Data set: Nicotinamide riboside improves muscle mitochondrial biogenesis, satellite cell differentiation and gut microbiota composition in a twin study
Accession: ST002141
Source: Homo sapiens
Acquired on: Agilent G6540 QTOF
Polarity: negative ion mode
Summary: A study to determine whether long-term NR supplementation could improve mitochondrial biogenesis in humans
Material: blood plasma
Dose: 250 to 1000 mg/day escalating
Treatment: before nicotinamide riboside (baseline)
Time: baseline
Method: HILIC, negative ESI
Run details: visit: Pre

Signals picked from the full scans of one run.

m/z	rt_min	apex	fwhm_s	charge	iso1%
283.001	0.08	9.1e2	6	-	-
292.987	0.12	1.0e3	13	-	-
755.004	0.12	9.2e2	16	-	-
625.008	0.13	8.4e2	6	-	-
689.007	0.15	1.0e3	4	-	-
794.993	0.15	1.0e3	5	-	-
296.998	0.16	1.2e3	9	-	-
372.997	0.16	1.2e3	12	-	-
418.990	0.16	1.1e3	6	-	-
394.988	0.16	1.1e3	5	-	-
286.991	0.17	9.5e2	4	-	-
610.995	0.17	9.1e2	14	-	-
1003.012	0.17	8.5e2	17	-	-
392.987	0.18	1.1e3	14	-	-
230.991	0.18	8.4e2	6	-	-
623.000	0.19	1.3e3	5	-	-
304.993	0.19	1.0e3	16	-	-
242.989	0.19	8.8e2	11	-	-
931.006	0.19	8.4e2	11	-	-
456.990	0.20	1.2e3	6	-	-
636.996	0.20	1.2e3	7	-	-
258.998	0.20	1.2e3	9	-	-
629.007	0.20	1.2e3	6	-	-
721.005	0.21	1.0e3	6	-	-
809.014	0.21	9.1e2	12	-	-
488.990	0.21	8.5e2	6	-	-
605.006	0.23	1.1e3	5	-	-
941.006	0.23	9.0e2	13	-	-
304.999	0.23	8.6e2	6	-	-
310.992	0.23	8.3e2	15	-	-
582.998	0.24	1.3e3	6	-	-
406.988	0.24	1.2e3	4	-	-
338.998	0.24	1.1e3	10	-	-
334.989	0.24	1.1e3	12	-	-
370.993	0.24	1.0e3	6	-	-
819.007	0.24	8.9e2	7	-	-
777.005	0.25	1.2e3	6	-	-
442.997	0.25	1.1e3	7	-	-
452.998	0.25	1.1e3	6	-	-
608.996	0.26	9.8e2	8	-	-
897.013	0.26	9.1e2	9	-	-
714.996	0.26	9.0e2	13	-	-
543.000	0.27	1.1e3	8	-	-
556.992	0.27	1.0e3	8	-	-
963.009	0.27	8.7e2	16	-	-
286.976	0.27	8.5e2	2	-	-
584.994	0.28	1.2e3	13	-	-
366.995	0.28	1.2e3	11	-	-
291.002	0.28	1.1e3	5	-	-
392.992	0.28	9.4e2	5	-	-
729.008	0.28	9.0e2	5	-	-
222.996	0.28	8.3e2	8	-	-
372.991	0.29	1.1e3	6	-	-
614.991	0.29	1.1e3	6	-	-
302.988	0.29	1.0e3	9	-	-
879.006	0.29	9.1e2	18	-	-
821.012	0.29	9.0e2	10	-	-
822.999	0.29	8.4e2	15	-	-
190.995	0.29	8.2e2	15	-	-
410.994	0.30	1.2e3	4	-	-
402.989	0.30	1.1e3	9	-	-
574.991	0.30	1.0e3	8	-	-
317.001	0.30	8.6e2	6	-	-
324.990	0.31	1.3e3	10	-	-
530.998	0.31	1.1e3	17	-	-
330.998	0.31	8.9e2	6	-	-
238.996	0.31	8.7e2	7	-	-
344.991	0.32	1.0e3	5	-	-
364.991	0.32	9.3e2	6	-	-
259.001	0.33	1.2e3	5	-	-
282.998	0.33	9.9e2	9	-	-
302.994	0.33	9.6e2	6	-	-
352.995	0.33	9.5e2	9	-	-
908.999	0.33	9.5e2	7	-	-
378.996	0.33	9.3e2	6	-	-
624.998	0.34	1.1e3	13	-	-
1033.993	0.34	1.0e3	10	-	-
785.008	0.35	9.5e2	6	-	-
845.006	0.37	1.1e3	18	-	-
286.985	0.37	8.9e2	4	-	-
671.004	0.38	1.3e3	13	-	-
544.992	0.38	1.1e3	14	-	-
478.992	0.38	9.1e2	10	-	-
240.992	0.38	8.8e2	9	-	-
657.000	0.39	1.0e3	9	-	-
704.995	0.40	1.0e3	4	-	-
291.006	0.40	1.0e3	5	-	-
1333.265	0.41	1.2e3	2	-	-
1575.329	0.42	1.1e3	2	-	-
971.020	0.43	8.3e2	4	-	-
605.007	0.44	1.2e3	7	-	-
747.005	0.44	1.2e3	37	-	-
831.007	0.44	1.1e3	33	-	-
739.005	0.44	1.1e3	10	-	-
190.994	0.44	9.9e2	6	-	-
208.984	0.44	9.6e2	9	-	-
278.989	0.44	8.9e2	11	-	-
134.865	0.45	1.3e3	2	-	-
224.997	0.45	1.3e3	7	-	-
731.004	0.45	1.2e3	10	-	-
